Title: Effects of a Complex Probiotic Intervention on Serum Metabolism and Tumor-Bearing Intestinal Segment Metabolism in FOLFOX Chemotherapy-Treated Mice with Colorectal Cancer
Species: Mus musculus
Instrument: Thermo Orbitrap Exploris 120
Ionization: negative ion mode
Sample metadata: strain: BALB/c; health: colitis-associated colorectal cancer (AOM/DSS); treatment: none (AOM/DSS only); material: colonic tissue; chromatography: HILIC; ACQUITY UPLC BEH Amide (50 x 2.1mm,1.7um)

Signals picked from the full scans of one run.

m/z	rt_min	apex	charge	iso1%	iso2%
282.085	1.32	6.4e5	-	-	-
267.072	1.32	5.7e5	-	-	-
132.900	1.32	4.9e5	-	-	-
96.922	1.32	4.7e5	-	-	-
209.012	1.32	4.7e5	-	-	-
165.837	1.32	4.2e5	-	-	-
553.279	1.32	4.1e5	1	42	-
163.840	1.32	3.7e5	-	-	-
182.996	1.32	3.6e5	-	-	-
226.976	1.32	3.6e5	-	-	-
112.896	1.32	3.3e5	-	-	-
347.198	1.32	2.8e5	-	-	-
367.210	1.32	2.7e5	-	-	-
146.866	1.32	2.7e5	-	-	-
409.188	1.32	2.6e5	-	-	-
415.177	1.32	2.5e5	-	-	-
235.045	1.32	2.4e5	-	-	-
767.516	1.32	2.4e5	-	-	-
240.063	1.32	2.4e5	-	-	-
766.541	1.32	2.3e5	-	-	-
509.284	1.32	2.1e5	-	-	-
324.038	1.32	1.8e5	-	-	-
208.028	1.33	2.0e6	-	-	-
189.003	1.33	1.1e6	-	-	-
73.029	1.33	1.0e6	-	-	-
329.084	1.33	8.0e5	-	-	-
304.895	1.33	5.9e5	-	-	-
295.111	1.33	5.4e5	-	-	-
315.002	1.33	5.1e5	-	-	-
302.898	1.33	4.9e5	-	-	-
722.511	1.33	4.6e5	1	41	-
276.028	1.33	4.5e5	-	-	-
497.286	1.33	4.5e5	-	-	-
271.118	1.33	4.2e5	-	-	-
183.015	1.33	3.7e5	-	-	-
248.053	1.33	3.2e5	-	-	-
313.131	1.33	3.2e5	-	-	-
315.144	1.33	2.6e5	-	-	-
268.918	1.33	2.5e5	-	-	-
218.081	1.33	2.4e5	-	-	-
335.113	1.33	2.4e5	-	-	-
283.154	1.33	1.9e5	-	-	-
750.542	1.33	1.8e5	-	-	-
135.894	1.34	1.1e6	-	-	-
413.055	1.34	9.2e5	-	-	-
135.970	1.34	6.7e5	-	-	-
845.563	1.34	4.8e5	1	62	-
286.924	1.34	4.4e5	-	-	-
843.548	1.34	4.0e5	-	-	-
156.004	1.34	3.8e5	-	-	-
231.080	1.34	3.5e5	-	-	-
465.098	1.34	3.4e5	-	-	-
137.891	1.34	3.2e5	-	-	-
153.032	1.34	2.5e5	-	-	-
156.066	1.34	2.2e5	-	-	-
309.206	1.34	2.2e5	-	-	-
300.073	1.34	2.0e5	-	-	-
250.947	1.34	1.9e5	-	-	-
166.860	1.34	1.8e5	-	-	-
115.998	1.34	1.8e5	-	-	-
181.036	1.36	1.5e6	-	-	-
160.040	1.36	1.1e6	-	-	-
137.035	1.36	7.3e5	-	-	-
199.037	1.36	6.8e5	-	-	-
476.276	1.36	6.3e5	1	34	-
140.986	1.36	5.9e5	-	-	-
819.547	1.36	4.5e5	-	-	-
416.227	1.36	4.4e5	-	-	-
821.563	1.36	4.3e5	-	-	-
222.040	1.36	4.3e5	-	-	-
432.222	1.36	4.2e5	-	-	-
325.183	1.36	3.7e5	-	-	-
234.955	1.36	3.2e5	-	-	-
266.921	1.36	3.1e5	-	-	-
201.034	1.36	2.7e5	-	-	-
746.510	1.36	2.5e5	-	-	-
166.013	1.36	2.5e5	-	-	-
258.991	1.36	2.3e5	-	-	-
123.979	1.36	2.3e5	-	-	-
178.050	1.36	2.0e5	-	-	-
194.056	1.36	1.9e5	-	-	-
885.548	1.36	1.8e5	-	-	-
254.102	1.36	1.7e5	-	-	-
137.024	1.37	9.2e5	-	-	-
185.012	1.37	5.0e5	-	-	-
572.241	1.37	3.7e5	-	-	-
326.109	1.37	3.0e5	-	-	-
588.215	1.37	2.9e5	-	-	-
871.579	1.37	2.0e5	1	72	-
137.986	1.38	2.0e6	-	-	-
253.092	1.38	2.0e6	1	11	-
206.081	1.38	9.8e5	-	-	-
528.271	1.38	7.1e5	1	35	-
135.920	1.38	6.8e5	-	-	-
479.276	1.38	5.2e5	-	-	-
169.017	1.38	4.9e5	-	-	-
329.101	1.38	3.7e5	-	-	-
193.071	1.38	2.9e5	-	-	-
117.928	1.38	2.6e5	-	-	-
166.061	1.38	2.0e5	-	-	-
